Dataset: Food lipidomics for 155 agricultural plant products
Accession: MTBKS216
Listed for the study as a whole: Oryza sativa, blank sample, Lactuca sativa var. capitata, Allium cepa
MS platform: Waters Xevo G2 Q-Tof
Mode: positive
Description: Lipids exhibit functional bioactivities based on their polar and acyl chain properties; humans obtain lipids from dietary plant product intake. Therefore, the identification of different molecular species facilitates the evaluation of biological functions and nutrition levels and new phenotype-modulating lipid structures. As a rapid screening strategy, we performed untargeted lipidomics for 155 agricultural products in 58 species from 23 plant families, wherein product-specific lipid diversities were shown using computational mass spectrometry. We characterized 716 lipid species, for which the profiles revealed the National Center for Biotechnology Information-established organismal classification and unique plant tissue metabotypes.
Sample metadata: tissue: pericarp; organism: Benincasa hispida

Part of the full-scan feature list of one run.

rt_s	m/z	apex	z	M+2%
524	710.595	3.3e2	-	-
524	754.726	1.1e3	-	-
524	128.107	1.1e3	-	-
524	536.441	7.2e2	-	-
524	848.777	4.6e2	-	-
524	904.824	4.0e2	-	-
524	158.152	3.5e2	-	-
525	736.697	8.3e2	-	-
525	866.791	5.6e2	-	-
525	822.742	5.6e2	1	-
525	142.122	6.2e2	-	-
525	758.571	5.8e2	-	-
525	780.560	5.5e2	-	-
525	199.172	3.4e2	-	-
525	217.197	3.4e2	-	-
525	719.653	6.5e2	1	-
525	795.499	4.8e2	-	-
525	709.589	4.4e2	-	-
525	745.659	6.2e2	-	-
525	796.743	4.7e2	-	-
525	156.135	4.4e2	-	-
525	826.783	4.0e2	-	-
525	191.177	3.7e2	-	-
525	177.165	3.5e2	-	-
526	714.503	8.2e2	-	-
526	155.122	6.4e2	-	-
526	732.673	8.0e2	1	31
526	865.812	4.9e2	-	-
526	780.565	3.7e2	-	-
526	950.836	5.1e2	1	-
526	1021.842	4.9e2	-	-
526	207.155	4.8e2	-	-
526	688.493	7.8e2	1	-
526	782.734	6.4e2	-	-
526	137.106	4.6e2	-	-
526	191.181	3.4e2	-	-
527	392.284	6.3e2	-	-
527	747.678	1.2e3	-	-
527	695.473	4.6e2	-	-
527	867.795	4.0e2	-	-
527	279.155	3.8e2	-	-
528	871.577	1.2e3	-	-
528	866.799	9.0e2	1	-
528	171.146	7.8e2	-	-
528	695.461	6.3e2	-	-
528	863.791	5.8e2	-	-
528	129.104	4.8e2	-	-
528	850.762	6.9e2	-	-
528	865.790	6.6e2	-	-
528	838.795	5.2e2	-	-
528	678.637	5.2e2	-	-
528	217.194	3.9e2	-	-
528	865.807	1.2e3	-	-
528	171.150	7.7e2	-	-
528	713.489	4.9e2	-	-
528	826.767	4.7e2	-	-
528	940.832	4.5e2	-	-
528	199.168	4.4e2	-	-
528	707.649	1.0e3	-	-
528	838.781	4.6e2	-	-
529	142.124	5.1e2	-	-
529	746.653	4.5e2	-	-
529	837.794	3.5e2	-	-
529	427.378	3.4e2	-	-
529	866.814	8.9e2	-	-
529	688.499	7.8e2	-	-
529	780.572	5.9e2	-	-
529	748.692	5.5e2	-	-
529	125.110	6.5e2	-	-
529	872.597	5.4e2	-	-
529	964.820	5.4e2	-	-
529	171.133	5.2e2	-	-
529	783.733	3.6e2	-	-
529	853.813	3.6e2	-	-
529	715.686	3.4e2	-	-
529	147.932	1.2e3	-	-
529	719.660	3.4e2	-	-
530	710.468	6.5e2	-	-
530	167.030	5.4e2	-	-
530	1006.851	4.3e2	-	-
530	864.803	3.6e2	-	-
530	673.594	1.1e3	-	-
530	726.695	4.4e2	-	-
530	717.635	4.1e2	-	-
530	740.713	1.1e3	-	-
530	395.369	6.6e2	-	-
530	537.526	4.2e2	-	-
530	852.800	8.8e2	-	-
530	718.643	7.2e2	-	-
530	171.155	4.6e2	-	-
530	427.384	3.7e2	-	-
531	732.672	9.5e2	-	-
531	892.825	1.1e3	1	-
531	926.805	7.1e2	-	-
531	536.434	6.5e2	-	-
531	111.091	5.9e2	-	-
531	782.713	4.7e2	-	-
531	853.791	3.7e2	-	-
531	871.588	9.7e2	-	-
531	674.602	4.8e2	-	-
531	700.670	3.7e2	-	-
531	1021.821	3.6e2	-	-
532	717.647	5.1e2	-	-
532	301.219	5.0e2	-	-
532	826.769	4.1e2	-	-
532	926.821	9.9e2	1	-
532	395.357	7.1e2	-	-
532	796.733	6.0e2	-	-
532	392.283	5.7e2	-	-
532	689.484	4.2e2	-	-
532	575.499	3.4e2	-	-
532	691.609	1.3e3	-	-
532	714.511	8.1e2	-	-
532	139.121	7.6e2	-	-
532	199.169	4.1e2	-	-
532	888.779	3.6e2	-	-
533	871.550	7.3e2	-	-
533	852.768	6.5e2	-	-
533	410.390	4.1e2	-	-
533	709.729	3.6e2	-	-
533	871.576	1.1e3	-	-
533	891.815	7.9e2	-	-
533	207.161	5.4e2	-	-
533	872.565	5.2e2	-	-
533	708.719	4.1e2	-	-
533	825.768	4.2e2	-	-
533	754.710	7.8e2	-	-
533	147.935	6.9e2	-	-
533	704.638	6.2e2	-	-
533	893.822	5.2e2	-	-
533	690.527	4.6e2	-	-
533	691.522	4.4e2	-	-
533	920.836	3.8e2	-	-
533	171.141	3.7e2	-	-
534	700.660	4.6e2	1	-
534	1220.391	4.1e2	-	-
534	125.107	6.0e2	-	-
534	1217.403	5.5e2	1	-
534	965.825	5.1e2	-	-
534	838.792	7.1e2	-	-
534	920.859	4.1e2	-	-
534	450.358	4.1e2	-	-
534	906.837	3.5e2	-	-
535	536.443	7.1e2	-	-
535	142.124	6.6e2	-	-
535	732.664	4.0e2	-	-
535	893.521	3.9e2	-	-
535	171.150	7.1e2	-	-
535	919.874	6.0e2	-	-
535	831.762	5.3e2	-	-
535	545.508	1.3e3	1	-
535	706.644	1.1e3	1	-
535	156.140	4.8e2	-	-
535	947.847	4.0e2	-	-
535	748.692	3.8e2	-	-
535	879.792	7.2e2	-	-
535	880.820	5.0e2	-	-
535	865.793	4.7e2	-	-
536	919.847	1.3e3	-	-
536	881.616	6.7e2	-	-
536	114.091	5.1e2	-	-
536	199.167	4.3e2	-	-
536	916.832	4.0e2	-	-
536	562.542	3.4e2	-	-
536	699.675	4.0e2	-	-
536	992.883	4.0e2	-	-
536	964.790	3.5e2	-	-
536	832.793	7.1e2	-	-
536	881.763	6.0e2	1	-
536	695.477	5.1e2	-	-
536	279.157	4.6e2	-	-
536	824.754	3.8e2	-	-
536	825.784	3.4e2	-	-
536	965.850	3.3e2	-	-
537	839.783	7.0e2	-	-
537	946.843	6.9e2	1	35
537	932.863	4.7e2	-	-
537	1218.384	4.3e2	-	-
537	894.556	3.4e2	-	-
537	151.122	7.6e2	-	-
537	167.033	5.7e2	-	-
537	920.837	5.3e2	-	-
537	993.893	5.2e2	-	-
537	156.138	3.9e2	-	-
537	691.634	3.3e2	-	-
537	871.588	7.7e2	-	-
537	129.104	5.2e2	-	-
537	692.508	4.1e2	-	-
537	714.487	3.9e2	-	-
537	717.455	3.4e2	-	-
537	183.149	7.8e2	-	-
537	792.733	3.8e2	-	-
538	931.857	6.9e2	-	-
538	879.612	4.9e2	-	-
538	946.830	4.6e2	-	-
538	410.387	4.5e2	-	-
538	301.211	3.8e2	-	-
538	199.171	3.6e2	-	-
538	818.772	3.4e2	-	-
538	930.842	6.6e2	-	-
